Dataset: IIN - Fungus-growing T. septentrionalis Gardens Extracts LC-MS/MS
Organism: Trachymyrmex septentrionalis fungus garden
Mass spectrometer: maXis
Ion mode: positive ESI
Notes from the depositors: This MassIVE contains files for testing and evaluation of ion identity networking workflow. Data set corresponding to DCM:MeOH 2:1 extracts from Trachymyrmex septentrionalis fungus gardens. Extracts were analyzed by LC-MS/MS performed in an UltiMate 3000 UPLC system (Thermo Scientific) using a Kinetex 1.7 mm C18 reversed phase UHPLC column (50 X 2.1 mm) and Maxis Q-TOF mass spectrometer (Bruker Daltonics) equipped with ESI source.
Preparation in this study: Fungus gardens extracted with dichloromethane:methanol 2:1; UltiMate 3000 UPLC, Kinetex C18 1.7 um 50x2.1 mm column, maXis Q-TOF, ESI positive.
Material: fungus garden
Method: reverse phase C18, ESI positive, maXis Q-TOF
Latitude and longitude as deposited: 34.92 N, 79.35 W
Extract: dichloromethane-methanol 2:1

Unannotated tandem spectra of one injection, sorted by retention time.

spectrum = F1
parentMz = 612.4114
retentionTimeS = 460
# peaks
(612.415,1000);
(117.090,81);
(283.271,51);
(311.286,49);
(115.074,46);
(210.077,45);
(528.360,42);
(554.403,42);
(564.378,42);
(318.993,41);
(571.192,41);
(339.258,39);
(172.030,38);
(609.545,37)

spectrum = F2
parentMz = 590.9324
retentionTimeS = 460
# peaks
(175.131,1000);
(530.353,722);
(216.142,569);
(418.211,549);
(280.151,540);
(117.090,525);
(531.348,512);
(589.152,444);
(108.084,440);
(101.061,412);
(464.240,395);
(357.212,379);
(317.283,375);
(260.872,351)

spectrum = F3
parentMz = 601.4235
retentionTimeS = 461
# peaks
(175.130,1000);
(117.090,887);
(389.257,706);
(563.388,538);
(239.088,479);
(447.308,479);
(543.365,402);
(598.381,399);
(233.175,396);
(331.198,396);
(505.327,394);
(503.313,365);
(448.302,340);
(215.146,329)

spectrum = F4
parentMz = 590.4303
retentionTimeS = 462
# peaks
(588.414,1000);
(587.409,643);
(588.349,388);
(157.119,337);
(262.147,325);
(216.137,315);
(281.136,313);
(108.082,274);
(530.338,227);
(218.158,186);
(233.170,179);
(468.288,177);
(235.127,170);
(293.704,168)

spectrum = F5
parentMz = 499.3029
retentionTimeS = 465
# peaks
(499.300,1000);
(335.216,116);
(423.170,20);
(149.040,19);
(252.123,19);
(329.017,19);
(191.125,18);
(197.082,18);
(292.106,18);
(390.197,17);
(254.130,17);
(367.196,16);
(455.125,16);
(452.988,15)

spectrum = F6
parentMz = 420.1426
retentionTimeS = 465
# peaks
(105.067,1000);
(253.157,289);
(103.054,152);
(420.143,144);
(313.204,137);
(306.165,134);
(205.114,133);
(165.068,117);
(236.047,101);
(167.992,100);
(147.093,98);
(391.318,97);
(348.176,96);
(333.112,94)

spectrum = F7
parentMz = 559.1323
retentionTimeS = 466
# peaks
(559.131,1000);
(240.148,390);
(239.138,337);
(225.045,273);
(355.075,260);
(111.080,205);
(223.075,176);
(161.102,174);
(316.124,174);
(226.062,169);
(240.100,167);
(357.072,161);
(199.071,154);
(199.962,145)

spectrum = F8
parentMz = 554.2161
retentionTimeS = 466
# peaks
(239.143,1000);
(223.063,341);
(355.068,247);
(240.147,180);
(207.029,175);
(554.221,163);
(161.095,141);
(268.997,140);
(299.057,135);
(225.039,131);
(267.001,97);
(268.001,90);
(285.011,86);
(105.071,81)

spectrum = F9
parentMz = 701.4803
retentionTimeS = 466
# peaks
(701.483,1000);
(579.358,65);
(311.278,38);
(251.086,36);
(119.090,35);
(683.409,33);
(456.316,31);
(335.229,29);
(167.032,29);
(538.217,29);
(183.008,28);
(598.457,28);
(261.166,28);
(310.289,28)

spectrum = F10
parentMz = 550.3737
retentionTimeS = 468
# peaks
(378.223,1000);
(276.155,719);
(258.150,563);
(322.164,431);
(217.113,358);
(434.286,354);
(336.177,279);
(304.170,269);
(323.156,255);
(239.138,245);
(189.123,233);
(235.147,229);
(511.263,215);
(471.015,196)

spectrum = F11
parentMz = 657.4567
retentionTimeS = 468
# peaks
(657.459,1000);
(637.478,139);
(655.306,133);
(277.148,100);
(637.424,84);
(287.148,82);
(654.514,81);
(327.226,80);
(335.188,77);
(288.224,77);
(655.556,75);
(235.092,73);
(468.789,68);
(211.114,67)

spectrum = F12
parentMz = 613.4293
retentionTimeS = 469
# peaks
(613.427,1000);
(115.086,114);
(294.120,98);
(328.231,94);
(611.383,80);
(234.146,72);
(610.424,66);
(267.081,65);
(253.150,54);
(290.128,52);
(263.123,52);
(329.234,51);
(266.998,51);
(199.139,50)

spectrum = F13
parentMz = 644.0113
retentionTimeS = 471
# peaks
(641.430,1000);
(641.940,930);
(642.432,324);
(644.009,163);
(427.193,102);
(196.069,98);
(327.221,97);
(339.212,96);
(175.073,94);
(141.068,93);
(517.348,88);
(179.111,87);
(117.068,86);
(451.293,83)

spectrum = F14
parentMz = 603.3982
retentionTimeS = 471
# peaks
(603.390,1000);
(543.372,393);
(335.188,264);
(544.365,209);
(523.406,175);
(491.291,160);
(301.184,144);
(464.275,144);
(345.182,141);
(437.336,136);
(307.208,133);
(491.258,130);
(431.215,124);
(540.323,121)

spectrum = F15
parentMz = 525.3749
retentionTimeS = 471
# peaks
(525.372,1000);
(264.128,114);
(135.042,114);
(258.141,95);
(193.083,94);
(221.082,88);
(185.133,85);
(190.125,81);
(523.316,75);
(187.138,74);
(283.257,70);
(243.116,67);
(143.078,66);
(192.141,64)

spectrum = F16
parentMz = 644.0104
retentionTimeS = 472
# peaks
(641.931,1000);
(641.431,801);
(642.431,142);
(189.132,57);
(644.019,55);
(212.090,50);
(227.145,50);
(431.257,43);
(229.076,42);
(243.034,41);
(641.542,38);
(630.148,35);
(523.315,35);
(549.515,35)

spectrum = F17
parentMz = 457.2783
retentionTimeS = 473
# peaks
(129.051,1000);
(211.130,746);
(229.140,453);
(111.042,384);
(147.060,297);
(329.228,206);
(133.102,154);
(206.203,153);
(102.064,151);
(285.226,145);
(138.985,142);
(275.171,141);
(211.098,137);
(159.963,134)

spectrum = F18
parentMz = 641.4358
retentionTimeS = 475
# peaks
(641.436,1000);
(332.294,81);
(447.288,62);
(639.384,56);
(445.303,52);
(175.136,46);
(211.091,45);
(331.257,41);
(99.082,40);
(153.058,40);
(267.134,38);
(120.019,38);
(184.889,38);
(215.142,35)

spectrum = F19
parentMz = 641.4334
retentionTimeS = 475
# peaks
(641.437,1000);
(447.296,59);
(309.143,52);
(117.089,45);
(499.345,42);
(506.346,42);
(177.145,42);
(180.104,38);
(287.171,38);
(297.278,38);
(305.154,37);
(485.345,37);
(404.254,37);
(503.811,37)

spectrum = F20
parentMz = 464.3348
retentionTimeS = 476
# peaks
(250.141,1000);
(464.329,530);
(232.127,377);
(306.210,286);
(352.205,281);
(191.107,237);
(149.093,224);
(234.042,195);
(279.150,185);
(338.770,184);
(210.119,166);
(147.081,156);
(122.108,153);
(225.055,153)

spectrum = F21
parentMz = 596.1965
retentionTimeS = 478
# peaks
(191.139,1000);
(596.192,762);
(540.131,199);
(446.092,189);
(383.218,183);
(291.155,153);
(175.108,112);
(182.012,111);
(323.194,91);
(269.148,88);
(447.091,83);
(135.083,80);
(292.156,78);
(390.030,69)

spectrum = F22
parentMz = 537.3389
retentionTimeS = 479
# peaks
(254.136,1000);
(537.334,675);
(213.074,403);
(236.127,378);
(237.130,354);
(535.312,339);
(208.057,273);
(278.134,196);
(149.097,195);
(272.147,192);
(425.215,189);
(148.110,186);
(250.145,179);
(109.099,160)

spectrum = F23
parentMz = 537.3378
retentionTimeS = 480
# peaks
(213.073,1000);
(537.340,702);
(535.319,508);
(236.123,249);
(139.072,207);
(534.495,204);
(477.312,200);
(193.038,191);
(423.190,188);
(195.061,159);
(293.171,152);
(388.789,152);
(478.314,138);
(155.035,126)

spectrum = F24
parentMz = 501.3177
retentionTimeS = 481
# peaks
(501.322,1000);
(184.891,50);
(205.060,41);
(229.151,39);
(167.979,39);
(216.176,34);
(370.152,32);
(179.067,32);
(439.360,30);
(219.100,30);
(223.012,30);
(144.085,28);
(386.245,27);
(275.834,25)

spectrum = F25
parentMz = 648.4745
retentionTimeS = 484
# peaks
(646.429,1000);
(590.400,875);
(117.090,774);
(175.134,534);
(233.171,405);
(591.404,369);
(137.108,299);
(157.124,282);
(580.364,249);
(457.285,242);
(568.426,242);
(478.273,238);
(118.089,235);
(99.040,233)

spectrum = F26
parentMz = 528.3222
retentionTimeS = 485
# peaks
(185.081,1000);
(105.068,365);
(139.086,298);
(186.082,231);
(209.126,167);
(167.069,165);
(225.133,110);
(267.119,110);
(210.135,108);
(363.086,106);
(330.979,104);
(221.080,100);
(323.989,100);
(179.071,97)

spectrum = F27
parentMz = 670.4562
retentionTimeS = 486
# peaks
(670.460,1000);
(622.054,79);
(632.442,62);
(157.060,61);
(529.243,58);
(323.142,57);
(429.104,57);
(311.155,56);
(362.346,53);
(519.254,50);
(547.299,47);
(408.297,46);
(243.117,45);
(585.332,45)

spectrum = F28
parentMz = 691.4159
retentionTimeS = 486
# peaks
(691.414,1000);
(446.187,47);
(633.394,41);
(239.120,36);
(153.058,35);
(219.168,32);
(308.144,32);
(291.299,32);
(551.352,29);
(260.127,28);
(550.491,28);
(221.123,27);
(456.373,27);
(436.098,26)

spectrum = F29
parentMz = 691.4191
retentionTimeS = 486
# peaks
(691.414,1000);
(689.459,50);
(95.049,46);
(683.415,41);
(301.125,40);
(439.143,40);
(507.288,39);
(549.484,38);
(286.140,37);
(239.136,35);
(249.106,35);
(294.277,33);
(219.170,32);
(488.509,32)

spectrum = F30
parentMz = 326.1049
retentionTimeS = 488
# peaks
(199.963,1000);
(165.975,236);
(166.985,219);
(201.958,160);
(200.967,96);
(120.084,86);
(145.005,76);
(242.262,73);
(167.986,69);
(131.083,66);
(167.975,61);
(220.868,51);
(324.233,48);
(201.883,47)

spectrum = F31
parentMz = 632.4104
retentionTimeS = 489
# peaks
(632.419,1000);
(572.392,310);
(630.389,294);
(290.146,142);
(520.296,135);
(262.136,129);
(573.382,123);
(192.146,120);
(252.099,102);
(251.093,100);
(289.127,98);
(516.345,85);
(115.076,84);
(209.078,84)

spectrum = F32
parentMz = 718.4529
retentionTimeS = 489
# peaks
(718.447,1000);
(658.422,578);
(716.437,532);
(551.355,223);
(353.180,193);
(260.162,183);
(306.167,178);
(239.239,172);
(344.184,137);
(662.409,126);
(576.482,121);
(184.066,118);
(205.103,118);
(549.331,114)

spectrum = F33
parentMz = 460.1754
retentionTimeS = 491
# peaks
(237.127,1000);
(404.109,468);
(238.129,463);
(460.180,260);
(189.126,241);
(190.131,204);
(195.082,122);
(128.056,93);
(137.023,90);
(147.118,88);
(325.177,82);
(201.165,81);
(129.068,80);
(219.119,79)

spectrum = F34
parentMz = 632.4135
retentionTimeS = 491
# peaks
(632.413,1000);
(293.172,316);
(308.151,226);
(211.092,225);
(460.273,218);
(266.136,212);
(216.133,135);
(244.133,135);
(520.291,127);
(262.147,122);
(572.391,121);
(630.400,118);
(377.195,117);
(573.398,116)

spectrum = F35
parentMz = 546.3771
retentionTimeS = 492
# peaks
(543.417,1000);
(544.417,982);
(490.299,529);
(434.249,460);
(544.358,450);
(483.384,417);
(433.242,414);
(183.062,325);
(432.234,325);
(246.137,297);
(258.147,289);
(216.143,286);
(225.048,256);
(185.126,246)

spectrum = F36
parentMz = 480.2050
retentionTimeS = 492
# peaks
(295.207,1000);
(223.095,353);
(255.206,182);
(313.211,166);
(167.084,146);
(225.133,143);
(142.077,135);
(177.158,127);
(257.073,122);
(478.375,121);
(167.102,115);
(189.164,115);
(297.213,115);
(311.210,115)

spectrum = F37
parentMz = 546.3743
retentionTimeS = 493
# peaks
(546.378,1000);
(434.252,240);
(183.062,178);
(544.363,160);
(543.419,150);
(432.232,145);
(165.048,84);
(435.258,79);
(376.177,64);
(544.433,61);
(360.167,60);
(356.239,59);
(362.348,59);
(138.063,55)

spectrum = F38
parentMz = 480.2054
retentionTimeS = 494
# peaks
(295.207,1000);
(313.214,428);
(314.217,214);
(181.105,183);
(296.218,173);
(167.111,149);
(223.096,149);
(137.034,148);
(179.071,145);
(185.134,139);
(225.133,132);
(159.113,117);
(261.225,116);
(115.050,113)

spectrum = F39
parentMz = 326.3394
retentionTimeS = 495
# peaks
(326.337,1000);
(256.260,711);
(257.266,226);
(165.975,96);
(229.207,78);
(285.274,67);
(159.122,67);
(161.096,56);
(167.984,56);
(137.133,56);
(97.071,55);
(245.975,49);
(196.137,45);
(223.857,42)

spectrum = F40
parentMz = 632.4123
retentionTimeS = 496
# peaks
(632.410,1000);
(293.169,676);
(266.137,596);
(248.124,338);
(570.367,175);
(284.145,161);
(161.133,156);
(124.051,128);
(300.066,116);
(357.059,112);
(223.062,111);
(355.070,104);
(460.272,103);
(308.147,92)

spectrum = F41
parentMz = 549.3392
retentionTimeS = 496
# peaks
(549.335,1000);
(183.062,641);
(165.052,458);
(376.178,322);
(489.318,285);
(194.130,204);
(295.192,178);
(266.134,173);
(377.207,165);
(437.197,161);
(138.942,159);
(251.049,153);
(379.190,140);
(434.243,137)

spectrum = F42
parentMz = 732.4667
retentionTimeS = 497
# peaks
(732.465,1000);
(306.169,367);
(260.162,265);
(672.443,223);
(366.190,170);
(307.175,161);
(560.320,147);
(620.336,131);
(324.181,89);
(730.501,88);
(308.177,87);
(233.149,82);
(728.487,81);
(671.459,79)

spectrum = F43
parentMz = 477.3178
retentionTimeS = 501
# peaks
(477.314,1000);
(365.192,252);
(154.054,137);
(153.051,126);
(287.184,100);
(239.144,95);
(168.012,91);
(211.896,90);
(347.065,89);
(425.933,88);
(165.155,82);
(115.054,79);
(264.147,72);
(421.255,70)

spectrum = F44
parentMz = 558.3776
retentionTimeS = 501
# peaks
(558.381,1000);
(500.368,940);
(446.251,847);
(448.266,509);
(254.138,385);
(236.127,333);
(388.251,301);
(334.129,299);
(386.230,224);
(179.100,220);
(389.250,187);
(402.277,179);
(447.257,165);
(303.238,163)

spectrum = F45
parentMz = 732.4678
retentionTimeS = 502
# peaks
(732.463,1000);
(672.444,368);
(729.490,338);
(560.323,235);
(728.490,179);
(306.167,167);
(260.163,144);
(288.153,133);
(612.404,109);
(563.357,102);
(728.994,100);
(613.419,93);
(612.440,90);
(324.180,86)

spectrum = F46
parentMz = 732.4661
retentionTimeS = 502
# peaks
(732.465,1000);
(672.443,236);
(195.003,120);
(306.169,109);
(729.507,109);
(563.352,105);
(730.003,95);
(728.995,86);
(729.476,83);
(673.444,83);
(728.486,78);
(260.157,72);
(730.436,71);
(560.312,69)

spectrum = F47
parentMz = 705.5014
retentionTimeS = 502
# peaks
(705.504,1000);
(579.362,987);
(453.225,618);
(327.079,573);
(580.368,454);
(256.262,167);
(558.378,144);
(454.213,128);
(581.361,122);
(334.120,112);
(119.087,104);
(333.188,100);
(339.336,100);
(453.177,89)

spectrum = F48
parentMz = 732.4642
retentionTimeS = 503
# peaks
(732.469,1000);
(729.003,625);
(728.495,326);
(729.507,312);
(673.458,282);
(672.442,249);
(242.150,201);
(365.366,183);
(729.560,162);
(730.008,161);
(306.165,154);
(591.538,134);
(326.188,126);
(364.353,116)

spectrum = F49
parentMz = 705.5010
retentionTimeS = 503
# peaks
(705.500,1000);
(579.361,923);
(453.216,822);
(327.074,799);
(338.337,654);
(364.359,644);
(580.353,481);
(454.220,280);
(453.267,199);
(144.133,183);
(339.336,180);
(365.368,175);
(251.046,146);
(294.275,146)

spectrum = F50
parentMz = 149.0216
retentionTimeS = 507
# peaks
(121.027,1000);
(149.021,656);
(111.045,167);
(123.963,154);
(122.025,124)

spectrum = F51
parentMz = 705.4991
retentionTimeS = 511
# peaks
(579.353,1000);
(705.503,882);
(327.080,581);
(453.222,460);
(580.356,385);
(454.231,204);
(328.082,157);
(580.439,145);
(184.072,133);
(312.323,132);
(365.358,121);
(558.384,119);
(324.139,111);
(581.361,108)

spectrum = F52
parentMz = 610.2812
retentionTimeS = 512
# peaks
(295.204,1000);
(296.207,161);
(217.155,137);
(610.279,131);
(356.111,71);
(281.148,66);
(443.291,41);
(189.128,41);
(277.159,39);
(258.146,31)

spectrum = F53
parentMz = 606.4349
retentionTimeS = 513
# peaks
(276.158,1000);
(295.203,913);
(606.434,584);
(258.148,535);
(235.130,444);
(217.120,440);
(336.177,436);
(434.289,372);
(190.122,273);
(259.149,219);
(322.161,215);
(364.176,154);
(217.158,153);
(495.314,145)

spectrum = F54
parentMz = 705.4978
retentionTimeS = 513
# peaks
(579.359,1000);
(327.077,995);
(705.492,827);
(453.219,567);
(580.356,334);
(110.110,145);
(147.084,109);
(340.372,109);
(364.168,101);
(149.043,93);
(180.091,90);
(353.009,87);
(270.186,84);
(439.208,84)

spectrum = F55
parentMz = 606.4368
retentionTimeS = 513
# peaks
(276.157,1000);
(217.121,464);
(258.145,463);
(322.163,442);
(434.290,410);
(336.179,402);
(606.437,386);
(295.207,363);
(277.162,304);
(235.133,266);
(189.125,179);
(364.175,146);
(234.147,127);
(218.121,109)

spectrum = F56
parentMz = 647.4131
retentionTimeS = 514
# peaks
(647.411,1000);
(587.382,297);
(645.492,272);
(235.133,237);
(263.125,237);
(475.264,193);
(281.136,183);
(236.136,170);
(95.090,148);
(426.211,125);
(535.292,117);
(261.121,110);
(257.107,96);
(193.112,95)

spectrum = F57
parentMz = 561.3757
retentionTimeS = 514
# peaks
(561.372,1000);
(237.111,723);
(251.040,130);
(237.075,116);
(236.123,109);
(449.249,109);
(450.257,97);
(134.097,79);
(210.119,76);
(187.143,72);
(279.169,71);
(226.172,69);
(220.018,65);
(193.117,62)

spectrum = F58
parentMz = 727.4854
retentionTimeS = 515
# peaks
(727.487,1000);
(561.378,158);
(562.382,87);
(190.900,60);
(173.133,55);
(233.161,52);
(295.173,51);
(173.078,51);
(255.139,51);
(331.208,49);
(177.170,48);
(248.089,46);
(337.153,46);
(326.816,45)

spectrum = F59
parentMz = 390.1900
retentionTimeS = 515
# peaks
(167.993,1000);
(149.022,704);
(390.193,310);
(168.998,100);
(166.985,75);
(150.024,62);
(243.103,39);
(372.184,36);
(172.115,34);
(167.035,32)

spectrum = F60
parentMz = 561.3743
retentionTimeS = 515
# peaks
(561.372,1000);
(237.110,515);
(449.241,352);
(559.374,262);
(558.429,214);
(377.177,203);
(559.450,126);
(169.973,120);
(196.068,115);
(239.116,111);
(360.348,109);
(252.044,108);
(135.117,102);
(177.088,102)

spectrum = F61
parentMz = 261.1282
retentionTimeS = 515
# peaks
(261.130,1000);
(184.095,149);
(134.069,117)

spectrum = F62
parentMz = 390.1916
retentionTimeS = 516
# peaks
(167.991,1000);
(149.021,909);
(390.192,289);
(168.995,193);
(169.989,100);
(166.984,84);
(95.084,70);
(371.330,68);
(148.860,62);
(121.030,57);
(210.004,54);
(136.089,54);
(329.116,50);
(236.193,49)

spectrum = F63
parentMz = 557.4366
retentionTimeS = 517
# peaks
(557.433,1000);
(149.091,103);
(213.119,90);
(204.082,79);
(125.022,74);
(239.061,72);
(498.404,71);
(432.289,71);
(555.383,69);
(371.163,65);
(195.063,55);
(413.284,55);
(123.042,54);
(149.060,53)

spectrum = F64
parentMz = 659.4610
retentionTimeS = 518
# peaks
(659.466,1000);
(599.440,368);
(465.333,300);
(239.095,249);
(577.466,199);
(353.208,191);
(600.450,178);
(223.151,154);
(599.488,137);
(381.263,132);
(547.337,131);
(417.273,128);
(381.285,119);
(487.314,118)

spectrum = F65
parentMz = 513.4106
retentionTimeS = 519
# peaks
(513.413,1000);
(143.091,106);
(291.183,90);
(242.839,82);
(147.117,81);
(170.094,77);
(293.186,75);
(371.172,74);
(371.815,70);
(233.942,64);
(279.182,63);
(342.274,61);
(371.279,59);
(349.288,58)

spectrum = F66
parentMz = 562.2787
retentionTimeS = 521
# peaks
(247.203,1000);
(251.041,177);
(248.204,154);
(356.111,111);
(316.075,106);
(185.125,102);
(231.170,95);
(395.293,83);
(271.141,83);
(377.177,78);
(282.269,76);
(232.124,71);
(453.286,69);
(560.565,68)

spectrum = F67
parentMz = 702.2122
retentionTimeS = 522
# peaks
(579.360,1000);
(355.072,854);
(453.226,659);
(356.070,600);
(299.060,545);
(285.007,354);
(327.077,334);
(281.050,322);
(429.095,302);
(300.063,267);
(223.059,265);
(342.020,260);
(297.086,250);
(341.019,239)

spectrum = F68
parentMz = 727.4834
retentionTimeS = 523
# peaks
(727.490,1000);
(267.100,70);
(278.151,68);
(111.115,64);
(219.102,59);
(137.099,58);
(250.166,56);
(251.091,53);
(415.043,53);
(107.029,51);
(707.517,51);
(251.182,50);
(359.203,48);
(691.470,47)

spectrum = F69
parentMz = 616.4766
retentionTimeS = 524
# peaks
(211.060,1000);
(213.079,643);
(616.475,616);
(539.981,607);
(309.216,581);
(177.088,558);
(503.339,558);
(475.997,536);
(345.209,491);
(193.042,442);
(268.149,433);
(346.215,433);
(173.129,424);
(391.972,420)

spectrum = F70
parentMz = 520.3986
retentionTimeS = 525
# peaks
(250.141,1000);
(520.398,444);
(278.136,275);
(191.104,222);
(296.147,179);
(251.145,173);
(232.131,142);
(408.270,139);
(149.092,103);
(190.122,95);
(192.108,59);
(297.150,57);
(209.115,53);
(409.279,47)

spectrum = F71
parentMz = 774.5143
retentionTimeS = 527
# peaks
(774.512,1000);
(334.164,187);
(714.497,175);
(772.492,86);
(260.161,82);
(715.497,67);
(175.134,57);
(306.171,57);
(662.397,56);
(602.373,54);
(242.158,50);
(335.168,39);
(289.148,38);
(713.504,38)

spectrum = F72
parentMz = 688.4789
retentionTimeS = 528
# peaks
(688.481,1000);
(628.459,195);
(308.147,156);
(629.459,146);
(576.344,131);
(251.089,102);
(686.469,92);
(516.330,91);
(404.214,65);
(574.333,55);
(277.151,53);
(517.334,53);
(234.156,52);
(305.165,48)

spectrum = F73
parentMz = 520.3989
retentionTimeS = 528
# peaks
(250.141,1000);
(191.102,461);
(251.143,356);
(232.131,344);
(278.137,339);
(296.144,237);
(279.134,213);
(366.380,208);
(163.113,193);
(209.116,173);
(208.136,162);
(222.107,151);
(150.093,146);
(518.352,140)

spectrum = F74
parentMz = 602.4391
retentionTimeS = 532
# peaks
(602.433,1000);
(490.313,248);
(600.414,180);
(488.291,133);
(378.187,83);
(491.300,71);
(489.299,56);
(379.192,49);
(433.247,49);
(490.375,47);
(360.176,44);
(358.157,36);
(376.188,35);
(492.306,35)

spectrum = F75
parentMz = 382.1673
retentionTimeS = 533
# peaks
(199.964,1000);
(165.974,175);
(166.980,159);
(201.961,78);
(200.967,71)

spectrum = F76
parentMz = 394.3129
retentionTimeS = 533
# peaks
(137.039,1000);
(392.387,584);
(310.307,332);
(153.034,306);
(167.983,219);
(237.213,171);
(135.023,164);
(293.280,160);
(165.074,142);
(240.241,141);
(97.097,140);
(227.182,138);
(124.118,134);
(104.890,131)

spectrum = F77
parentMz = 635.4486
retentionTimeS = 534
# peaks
(635.441,1000);
(633.441,666);
(249.079,168);
(215.042,164);
(523.318,159);
(471.195,146);
(207.061,143);
(124.073,137);
(117.954,134);
(345.184,134);
(189.063,129);
(522.306,129);
(520.310,125);
(575.421,125)

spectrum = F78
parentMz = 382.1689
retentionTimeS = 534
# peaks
(199.964,1000);
(340.356,338);
(165.977,236);
(166.987,169);
(200.969,109);
(341.366,98);
(201.959,75);
(202.962,33);
(284.297,32)

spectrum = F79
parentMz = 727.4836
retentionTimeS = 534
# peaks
(727.477,1000);
(366.372,96);
(97.062,93);
(245.096,92);
(245.220,70);
(210.060,68);
(281.158,67);
(352.221,63);
(212.116,61);
(724.473,61);
(552.531,60);
(311.287,59);
(631.498,58);
(290.131,58)

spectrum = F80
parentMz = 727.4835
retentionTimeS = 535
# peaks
(727.485,1000);
(336.149,140);
(393.241,61);
(642.370,59);
(109.102,58);
(120.067,58);
(173.131,58);
(222.019,58);
(137.075,56);
(299.086,56);
(317.220,56);
(397.305,56);
(282.098,55);
(466.185,54)

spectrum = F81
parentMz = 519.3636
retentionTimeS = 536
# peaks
(407.244,1000);
(307.105,837);
(191.108,766);
(95.089,619);
(408.243,615);
(363.174,561);
(250.139,523);
(251.048,498);
(251.155,477);
(133.100,397);
(193.130,385);
(275.118,381);
(309.077,381);
(204.914,368)

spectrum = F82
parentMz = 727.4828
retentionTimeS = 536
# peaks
(727.475,1000);
(294.198,82);
(309.132,81);
(196.126,75);
(407.181,73);
(116.041,71);
(349.339,67);
(131.082,66);
(366.367,66);
(725.594,64);
(187.114,62);
(400.241,61);
(300.105,60);
(307.185,60)

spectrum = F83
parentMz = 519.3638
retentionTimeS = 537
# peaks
(519.367,1000);
(407.246,233);
(251.040,156);
(408.242,143);
(307.100,104);
(308.104,103);
(123.114,94);
(191.110,87);
(95.084,83);
(217.102,81);
(174.126,80);
(363.177,72);
(365.176,70);
(364.161,67)

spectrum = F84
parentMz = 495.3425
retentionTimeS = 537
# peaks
(181.049,1000);
(495.346,467);
(109.063,394);
(153.051,258);
(383.223,215);
(385.235,184);
(230.131,157);
(283.798,148);
(471.288,145);
(384.214,141);
(318.793,138);
(295.101,134);
(363.303,134);
(362.345,127)

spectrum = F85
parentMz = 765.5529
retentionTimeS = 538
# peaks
(705.503,1000);
(706.500,599);
(727.496,437);
(453.221,414);
(580.363,391);
(327.076,371);
(579.353,368);
(251.073,196);
(344.182,181);
(575.394,145);
(728.490,141);
(334.215,131);
(445.271,129);
(707.518,127)

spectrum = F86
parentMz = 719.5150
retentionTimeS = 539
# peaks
(719.510,1000);
(327.078,447);
(593.383,420);
(453.215,325);
(717.508,314);
(579.363,304);
(195.003,299);
(109.097,264);
(594.366,228);
(207.120,226);
(703.425,226);
(97.096,219);
(580.359,217);
(716.507,192)

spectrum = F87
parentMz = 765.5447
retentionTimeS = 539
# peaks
(705.499,1000);
(706.505,688);
(453.226,531);
(727.487,517);
(579.354,500);
(580.370,369);
(243.133,195);
(327.068,175);
(151.042,168);
(719.513,166);
(509.390,152);
(593.372,148);
(492.353,141);
(380.228,133)

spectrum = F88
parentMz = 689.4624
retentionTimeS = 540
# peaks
(689.464,1000);
(306.208,185);
(292.135,153);
(578.344,148);
(687.473,138);
(314.182,137);
(173.130,134);
(98.982,130);
(262.137,121);
(113.130,119);
(651.451,119);
(282.057,118);
(577.324,102);
(190.898,100)

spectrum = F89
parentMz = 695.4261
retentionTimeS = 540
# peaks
(695.429,1000);
(693.481,102);
(322.123,100);
(110.109,75);
(251.118,71);
(117.070,66);
(252.269,65);
(179.063,58);
(341.130,58);
(485.325,58);
(531.308,57);
(224.235,54);
(244.210,54);
(278.136,54)

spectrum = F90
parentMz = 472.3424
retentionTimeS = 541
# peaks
(332.219,1000);
(333.228,585);
(360.222,556);
(157.104,492);
(215.109,374);
(314.212,360);
(129.070,292);
(203.102,288);
(342.200,231);
(189.123,191);
(202.090,174);
(197.099,158);
(259.155,156);
(269.206,154)

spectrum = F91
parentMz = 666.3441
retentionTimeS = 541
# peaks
(351.265,1000);
(666.337,433);
(622.013,183);
(105.065,158);
(352.264,154);
(309.130,147);
(262.154,115);
(356.115,112);
(189.126,99);
(337.211,99);
(219.136,91);
(552.307,85);
(310.140,81);
(217.155,79)
